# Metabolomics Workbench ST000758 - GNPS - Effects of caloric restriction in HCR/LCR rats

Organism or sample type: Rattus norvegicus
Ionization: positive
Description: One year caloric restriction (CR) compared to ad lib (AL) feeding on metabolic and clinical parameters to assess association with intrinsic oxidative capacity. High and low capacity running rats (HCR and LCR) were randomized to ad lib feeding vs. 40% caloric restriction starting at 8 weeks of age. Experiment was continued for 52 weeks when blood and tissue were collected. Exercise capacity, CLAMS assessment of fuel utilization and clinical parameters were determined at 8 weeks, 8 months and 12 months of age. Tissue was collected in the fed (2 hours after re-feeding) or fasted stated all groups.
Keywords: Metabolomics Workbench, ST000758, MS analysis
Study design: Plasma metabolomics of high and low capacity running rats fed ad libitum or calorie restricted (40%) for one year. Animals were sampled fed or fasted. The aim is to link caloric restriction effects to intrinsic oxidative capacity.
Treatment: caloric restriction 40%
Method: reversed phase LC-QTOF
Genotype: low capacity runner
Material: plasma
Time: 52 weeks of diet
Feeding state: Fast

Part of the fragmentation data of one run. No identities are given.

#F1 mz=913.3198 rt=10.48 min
{"msms": {"607.8518": 0.04, "608.8590": 0.40, "609.8657": 0.45, "610.8713": 0.37, "611.8774": 0.27, "612.8838": 0.16, "613.8895": 0.07, "913.3173": 1.00}}

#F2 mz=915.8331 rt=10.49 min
{"msms": {"610.8711": 0.41, "611.8773": 1.00, "612.8834": 0.81, "613.8892": 0.32, "614.8930": 0.04}}

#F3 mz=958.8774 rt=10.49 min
{"msms": {"59.0630": 0.02, "102.1284": 0.23, "611.8790": 0.02, "612.8848": 0.01, "613.8884": 0.01, "654.6148": 0.01, "958.8701": 1.00}}

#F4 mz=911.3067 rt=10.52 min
{"msms": {"601.5187": 0.04, "603.5360": 0.03, "606.8458": 0.17, "607.8526": 0.21, "608.8598": 0.19, "609.8672": 0.14, "610.8716": 0.13, "611.8785": 0.08, "612.8828": 0.05, "911.3089": 1.00}}

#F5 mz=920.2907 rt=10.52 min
{"msms": {"613.8924": 0.39, "614.8960": 0.88, "615.8989": 1.00, "616.9003": 0.05}}

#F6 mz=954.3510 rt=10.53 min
{"msms": {"613.8809": 0.05, "614.6291": 0.05, "614.8885": 0.13, "615.8992": 0.14, "632.6424": 0.04, "865.5538": 0.03, "918.8510": 0.08, "918.8779": 0.05, "920.2852": 0.10, "954.3461": 1.00}}

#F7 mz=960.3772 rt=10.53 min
{"msms": {"59.0631": 0.04, "60.0654": 0.01, "88.1143": 0.01, "102.1286": 0.01, "369.3503": 0.01, "654.6175": 0.01, "655.6187": 0.01, "925.8007": 0.01, "943.7927": 0.01, "960.3828": 1.00}}

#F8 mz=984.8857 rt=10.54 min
{"msms": {"88.1134": 0.04, "100.1125": 0.01, "102.1295": 0.13, "369.3542": 0.02, "680.5970": 0.01, "967.6959": 0.01, "967.7275": 0.01, "967.7864": 0.03, "967.8645": 0.01, "984.8881": 1.00}}

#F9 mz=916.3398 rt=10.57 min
{"msms": {"610.8708": 0.03, "611.8760": 0.38, "612.8815": 0.35, "613.8873": 0.12, "614.8935": 0.02, "616.5346": 0.02, "618.5466": 0.02, "916.3362": 1.00}}

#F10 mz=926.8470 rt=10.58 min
{"msms": {"315.2678": 0.11, "577.5169": 1.00, "599.5017": 0.10, "603.5319": 0.36, "605.5472": 0.15, "625.5175": 0.13, "627.5329": 0.82, "629.5486": 0.24, "653.5484": 0.84, "909.7876": 0.84}}

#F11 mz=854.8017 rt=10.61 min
{"msms": {"552.5038": 0.07, "553.5108": 0.09, "554.5163": 0.12, "555.5205": 0.07, "578.5238": 0.08, "579.5251": 0.22, "580.5281": 0.34, "581.5257": 0.16, "696.5770": 0.02, "854.7991": 1.00}}

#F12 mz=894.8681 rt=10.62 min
{"msms": {"88.1129": 1.00, "577.3658": 0.09, "593.3814": 0.08, "829.6714": 0.27, "847.6672": 0.36, "847.6981": 0.21, "859.6844": 0.11, "859.7189": 0.53, "877.7194": 0.20, "891.8542": 0.09}}

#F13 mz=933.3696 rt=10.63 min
{"msms": {"74.0990": 0.02, "369.3495": 0.01, "611.8828": 0.02, "612.8794": 0.16, "613.8977": 0.11, "627.9097": 0.05, "628.9142": 0.36, "629.9183": 0.18, "933.3726": 1.00}}

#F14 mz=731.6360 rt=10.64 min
{"msms": {"59.0627": 1.00, "384.3805": 0.11}}

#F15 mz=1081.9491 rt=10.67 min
{"msms": {"149.0227": 0.02, "184.0731": 0.10, "369.3512": 0.03, "370.3544": 0.02, "391.2834": 0.19, "392.2876": 0.09, "690.6174": 0.01, "691.6174": 0.03, "797.6838": 0.04, "1081.9567": 1.00}}

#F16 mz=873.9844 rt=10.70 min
{"msms": {"575.4984": 0.53, "576.5094": 0.83, "576.5401": 0.16, "577.5151": 0.21, "599.5037": 0.24, "600.5100": 0.67, "601.5218": 0.29, "602.5140": 0.16, "786.5994": 1.00, "856.7632": 0.22}}

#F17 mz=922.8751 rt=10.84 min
{"msms": {"88.1142": 0.13, "369.3460": 0.01, "515.4133": 0.01, "577.5150": 0.01, "862.6545": 0.01, "922.8757": 1.00}}

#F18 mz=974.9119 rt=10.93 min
{"msms": {"88.1136": 0.12, "579.5342": 0.03, "580.5330": 0.03, "581.5334": 0.03, "871.7700": 0.03, "873.7652": 0.02, "939.9325": 0.03, "956.9357": 0.02, "957.8984": 0.03, "974.9042": 1.00}}

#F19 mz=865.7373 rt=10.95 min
{"msms": {"578.5267": 0.05, "579.5342": 1.00, "805.5928": 0.05, "830.7932": 0.04, "865.7491": 0.06}}

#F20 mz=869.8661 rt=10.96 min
{"msms": {"579.5322": 0.12, "580.5376": 0.55, "581.5408": 1.00, "582.5438": 0.81}}

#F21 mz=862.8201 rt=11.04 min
{"msms": {"561.5237": 0.22, "563.5359": 0.29, "565.5525": 0.92, "575.5007": 0.15, "577.5077": 0.07, "589.5544": 0.56, "591.5641": 0.07, "603.5403": 0.10, "845.8010": 0.08, "862.8156": 1.00}}

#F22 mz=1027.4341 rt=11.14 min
{"msms": {"633.9276": 0.12, "634.9340": 1.00, "635.9395": 0.12, "760.0172": 0.13, "902.3483": 0.05, "1027.4286": 0.99}}

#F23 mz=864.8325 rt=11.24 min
{"msms": {"549.4838": 0.08, "563.5365": 0.23, "565.5531": 0.81, "577.5106": 0.14, "591.5691": 0.98, "593.5778": 0.12, "605.5577": 0.15, "619.5920": 0.07, "847.8034": 0.18, "864.8311": 1.00}}

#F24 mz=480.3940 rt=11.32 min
{"msms": {"88.1132": 1.00, "89.1167": 0.35, "90.1118": 0.05, "90.1222": 0.05, "102.1284": 0.05, "281.0534": 0.05, "445.3657": 0.05, "463.3899": 0.05, "480.3920": 0.81}}

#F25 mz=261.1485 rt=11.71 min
{"msms": {"98.9780": 1.00, "99.9785": 0.57, "140.0019": 0.10, "158.9990": 0.38, "159.0303": 0.24, "160.0016": 0.24, "160.0327": 0.11, "201.0452": 0.71, "201.0646": 0.24, "201.1278": 0.08}}

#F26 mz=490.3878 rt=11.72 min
{"msms": {"55.0590": 0.06, "83.0881": 0.07, "88.1129": 0.07, "100.1133": 0.86, "149.0222": 0.12, "371.2392": 0.66, "455.3430": 0.14, "473.3992": 0.09, "490.3849": 1.00}}

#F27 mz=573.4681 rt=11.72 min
{"msms": {"59.0627": 0.16, "88.1129": 0.04, "268.9745": 0.03, "270.9897": 0.03, "413.2648": 0.03, "415.2736": 0.07, "471.1902": 0.05, "538.4908": 0.13, "556.4032": 0.04, "573.4644": 1.00}}

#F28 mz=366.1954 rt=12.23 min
{"msms": {"88.1134": 0.66, "201.0455": 0.10, "279.0936": 1.00, "295.2275": 0.05, "331.2612": 0.05, "349.2610": 0.04, "349.2918": 0.05, "366.1993": 0.19}}

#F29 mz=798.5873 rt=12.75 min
{"msms": {"149.0231": 0.19, "167.0341": 0.06, "279.1578": 0.08, "391.2839": 1.00, "798.5839": 0.23}}

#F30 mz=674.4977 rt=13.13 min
{"msms": {"267.1245": 0.02, "323.1836": 0.03, "415.1782": 0.02, "489.2487": 0.03, "527.3004": 0.05, "545.3051": 0.05, "614.1804": 0.30, "616.1700": 0.02, "657.4818": 0.08, "674.5007": 1.00}}
